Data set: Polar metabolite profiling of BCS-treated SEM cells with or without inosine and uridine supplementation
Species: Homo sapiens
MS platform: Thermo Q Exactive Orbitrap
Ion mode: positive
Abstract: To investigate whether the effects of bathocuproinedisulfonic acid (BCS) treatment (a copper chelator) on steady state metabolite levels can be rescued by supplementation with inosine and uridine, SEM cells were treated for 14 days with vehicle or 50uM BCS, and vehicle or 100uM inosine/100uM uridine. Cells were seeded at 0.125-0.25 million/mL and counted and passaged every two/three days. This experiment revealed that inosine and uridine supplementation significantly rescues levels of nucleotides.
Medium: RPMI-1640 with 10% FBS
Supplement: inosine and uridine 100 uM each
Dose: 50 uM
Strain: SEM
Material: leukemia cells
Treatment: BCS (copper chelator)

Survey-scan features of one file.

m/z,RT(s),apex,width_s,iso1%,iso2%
253.128,198,1.6e5,24,-,-
253.191,198,1.5e5,16,-,-
874.568,198,1.3e5,14,-,-
720.469,198,1.2e5,8,-,-
124.039,198,1.1e5,5,-,-
428.951,200,3.6e5,40,-,-
414.223,200,1.8e5,7,-,-
733.481,200,1.3e5,7,-,-
492.985,200,1.2e5,130,-,-
804.988,200,1.2e5,20,-,-
793.591,200,1.2e5,10,-,-
838.007,200,1.1e5,9,-,-
116.070,200,1.1e5,13,-,-
144.065,200,9.8e4,7,-,-
852.043,201,1.4e5,7,-,-
573.707,201,1.4e5,16,-,-
840.642,201,1.4e5,14,-,-
277.199,201,1.2e5,12,-,-
822.634,201,1.2e5,18,-,-
414.029,202,4.2e5,26,-,-
152.070,202,3.2e5,17,-,-
328.109,202,1.6e5,16,-,-
90.108,202,1.4e5,16,-,-
150.055,202,1.3e5,21,-,-
527.995,202,1.0e5,10,-,-
717.436,203,1.6e5,9,-,-
367.004,205,2.6e5,10,-,-
261.130,205,1.6e5,18,-,-
869.942,205,1.5e5,81,-,-
196.126,205,1.3e5,13,-,-
868.508,205,1.2e5,10,-,-
195.076,205,1.2e5,26,-,-
113.071,206,5.9e5,16,-,-
235.007,206,3.5e5,13,-,-
310.110,206,1.8e5,63,-,-
171.076,206,1.4e5,25,-,-
188.128,206,1.4e5,23,-,-
570.457,206,1.2e5,40,-,-
540.833,206,1.2e5,8,-,-
234.011,206,1.1e5,9,-,-
771.605,206,9.2e4,10,-,-
228.232,206,9.1e4,6,-,-
449.980,208,2.1e5,7,-,-
422.337,208,1.3e5,8,-,-
133.086,208,1.1e5,25,-,-
749.621,208,1.1e5,13,-,-
131.034,209,5.0e5,14,-,-
168.065,209,3.4e5,23,-,-
71.939,209,3.3e5,12,-,-
332.330,209,2.6e5,32,-,-
126.055,209,1.2e5,15,-,-
340.348,209,1.0e5,17,-,-
276.144,210,2.6e5,33,-,-
95.060,210,1.5e5,9,-,-
176.070,210,1.2e5,12,-,-
310.310,210,1.2e5,10,-,-
370.279,210,1.2e5,9,-,-
118.065,210,1.1e5,7,-,-
190.107,210,1.0e5,24,-,-
814.686,210,1.0e5,16,-,-
74.060,210,8.5e4,5,-,-
228.159,210,8.3e4,6,-,-
186.076,211,3.5e5,23,-,-
271.092,211,1.7e5,20,-,-
134.117,211,1.5e5,16,-,-
708.487,211,1.4e5,67,-,-
116.070,211,1.1e5,8,-,-
665.463,211,1.0e5,23,-,-
294.154,212,5.0e5,83,-,-
127.086,212,2.8e5,21,-,-
844.434,212,2.5e5,81,67,-
230.066,212,2.5e5,21,-,-
150.128,212,1.9e5,90,-,-
164.055,212,1.5e5,13,-,-
72.050,212,1.5e5,15,-,-
174.076,212,1.4e5,29,-,-
368.264,212,1.0e5,5,-,-
215.139,212,9.7e4,14,-,-
184.133,212,9.0e4,16,-,-
304.299,213,3.7e5,29,-,-
414.237,213,2.2e5,10,-,-
218.138,213,2.2e5,24,-,-
175.148,213,1.3e5,13,-,-
202.216,213,1.1e5,10,-,-
203.102,213,1.0e5,17,-,-
180.175,213,9.8e4,7,-,-
751.544,213,9.3e4,13,-,-
477.309,213,8.5e4,12,-,-
731.605,215,9.2e4,9,-,-
222.122,215,8.7e4,10,-,-
491.983,216,5.6e5,142,-,-
229.154,216,1.2e5,13,-,-
692.556,216,9.9e4,15,-,-
90.547,217,1.3e5,10,-,-
232.081,217,1.3e5,9,-,-
736.574,217,1.2e5,10,-,-
428.248,217,1.0e5,13,-,-
90.066,217,7.8e4,9,-,-
90.108,218,2.2e5,12,-,-
843.945,218,1.9e5,44,-,-
